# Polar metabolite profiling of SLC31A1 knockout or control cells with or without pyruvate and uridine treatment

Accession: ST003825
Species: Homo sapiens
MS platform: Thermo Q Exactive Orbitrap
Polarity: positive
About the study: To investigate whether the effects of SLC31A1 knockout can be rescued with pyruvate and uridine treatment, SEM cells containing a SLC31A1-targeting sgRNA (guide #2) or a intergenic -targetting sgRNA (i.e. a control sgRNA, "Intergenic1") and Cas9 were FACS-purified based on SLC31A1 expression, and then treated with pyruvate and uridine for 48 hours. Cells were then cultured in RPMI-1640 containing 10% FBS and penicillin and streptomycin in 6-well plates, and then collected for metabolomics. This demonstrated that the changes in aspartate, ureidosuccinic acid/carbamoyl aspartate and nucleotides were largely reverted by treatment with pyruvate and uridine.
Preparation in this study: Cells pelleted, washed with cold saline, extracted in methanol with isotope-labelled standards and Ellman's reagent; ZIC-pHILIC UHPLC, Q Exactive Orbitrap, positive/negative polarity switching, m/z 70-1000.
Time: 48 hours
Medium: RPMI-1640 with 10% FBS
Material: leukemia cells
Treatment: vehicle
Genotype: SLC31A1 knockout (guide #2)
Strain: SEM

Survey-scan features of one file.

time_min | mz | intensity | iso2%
10.44 | 453.086 | 4.4e4 | -
10.46 | 369.052 | 3.1e5 | -
10.46 | 408.112 | 1.8e5 | -
10.46 | 273.072 | 1.7e5 | -
10.46 | 285.071 | 1.3e5 | -
10.46 | 164.128 | 1.2e5 | -
10.46 | 317.047 | 1.2e5 | -
10.46 | 430.107 | 1.2e5 | -
10.46 | 489.084 | 1.1e5 | -
10.46 | 385.086 | 8.5e4 | -
10.46 | 474.097 | 6.3e4 | -
10.46 | 163.071 | 5.1e4 | -
10.46 | 232.043 | 4.3e4 | -
10.46 | 340.122 | 4.3e4 | -
10.46 | 323.060 | 4.0e4 | -
10.46 | 429.061 | 4.0e4 | -
10.46 | 170.118 | 3.8e4 | -
10.46 | 245.027 | 3.5e4 | -
10.49 | 223.075 | 3.8e5 | -
10.49 | 442.118 | 1.7e5 | -
10.49 | 345.042 | 1.6e5 | -
10.49 | 540.156 | 6.6e4 | -
10.49 | 314.086 | 5.3e4 | -
10.49 | 490.139 | 4.2e4 | -
10.49 | 285.093 | 4.0e4 | -
10.49 | 150.026 | 3.8e4 | -
10.51 | 370.133 | 1.9e5 | -
10.51 | 184.048 | 1.6e5 | -
10.51 | 431.078 | 1.4e5 | -
10.51 | 424.107 | 1.3e5 | -
10.51 | 415.084 | 1.1e5 | -
10.51 | 363.032 | 7.6e4 | -
10.51 | 387.102 | 6.3e4 | -
10.51 | 417.113 | 5.8e4 | -
10.51 | 503.102 | 4.2e4 | -
10.51 | 383.128 | 4.0e4 | -
10.51 | 103.058 | 3.4e4 | -
10.54 | 347.058 | 3.5e5 | -
10.54 | 227.055 | 2.7e5 | -
10.54 | 348.055 | 2.3e5 | -
10.54 | 378.102 | 8.4e4 | -
10.54 | 476.114 | 7.3e4 | -
10.54 | 412.096 | 6.7e4 | -
10.54 | 384.112 | 4.8e4 | -
10.54 | 399.103 | 4.8e4 | -
10.54 | 320.097 | 4.4e4 | -
10.54 | 229.199 | 4.2e4 | -
10.54 | 468.114 | 4.1e4 | -
10.54 | 404.059 | 4.0e4 | -
10.54 | 128.071 | 3.5e4 | -
10.56 | 304.065 | 3.9e5 | -
10.56 | 318.092 | 3.1e5 | -
10.56 | 261.072 | 2.9e5 | -
10.56 | 367.096 | 2.6e5 | -
10.56 | 312.092 | 1.5e5 | -
10.56 | 306.081 | 1.2e5 | -
10.56 | 200.056 | 9.9e4 | -
10.56 | 389.069 | 9.7e4 | -
10.56 | 396.112 | 9.0e4 | -
10.56 | 318.080 | 7.1e4 | -
10.56 | 389.129 | 7.1e4 | -
10.56 | 354.102 | 6.1e4 | -
10.56 | 139.039 | 5.9e4 | -
10.56 | 362.069 | 5.9e4 | -
10.56 | 402.112 | 5.8e4 | -
10.56 | 316.065 | 5.7e4 | -
10.56 | 403.097 | 5.0e4 | -
10.56 | 598.141 | 4.9e4 | -
10.56 | 225.071 | 4.4e4 | -
10.59 | 322.076 | 3.7e5 | -
10.59 | 275.040 | 3.1e5 | -
10.59 | 338.071 | 2.4e5 | -
10.59 | 426.123 | 2.3e5 | -
10.59 | 305.049 | 2.1e5 | -
10.59 | 289.054 | 1.9e5 | -
10.59 | 274.056 | 1.8e5 | -
10.59 | 259.045 | 1.5e5 | -
10.59 | 373.074 | 1.4e5 | -
10.59 | 167.034 | 1.3e5 | -
10.59 | 301.053 | 1.3e5 | -
10.59 | 171.005 | 1.2e5 | -
10.59 | 213.039 | 1.0e5 | -
10.59 | 209.077 | 8.9e4 | -
10.59 | 332.060 | 8.2e4 | -
10.59 | 225.039 | 7.9e4 | -
10.59 | 361.075 | 7.9e4 | -
10.59 | 185.044 | 7.7e4 | -
10.59 | 228.050 | 7.4e4 | -
10.59 | 377.070 | 7.4e4 | -
10.59 | 303.070 | 7.0e4 | -
10.59 | 388.029 | 6.2e4 | -
10.59 | 421.108 | 5.7e4 | -
10.59 | 183.029 | 5.1e4 | -
10.59 | 211.024 | 4.7e4 | -
10.59 | 376.084 | 4.6e4 | -
10.59 | 290.087 | 4.5e4 | -
10.59 | 421.096 | 4.3e4 | -
10.59 | 243.061 | 4.1e4 | -
10.59 | 168.085 | 3.8e4 | -
10.61 | 339.102 | 3.8e5 | -
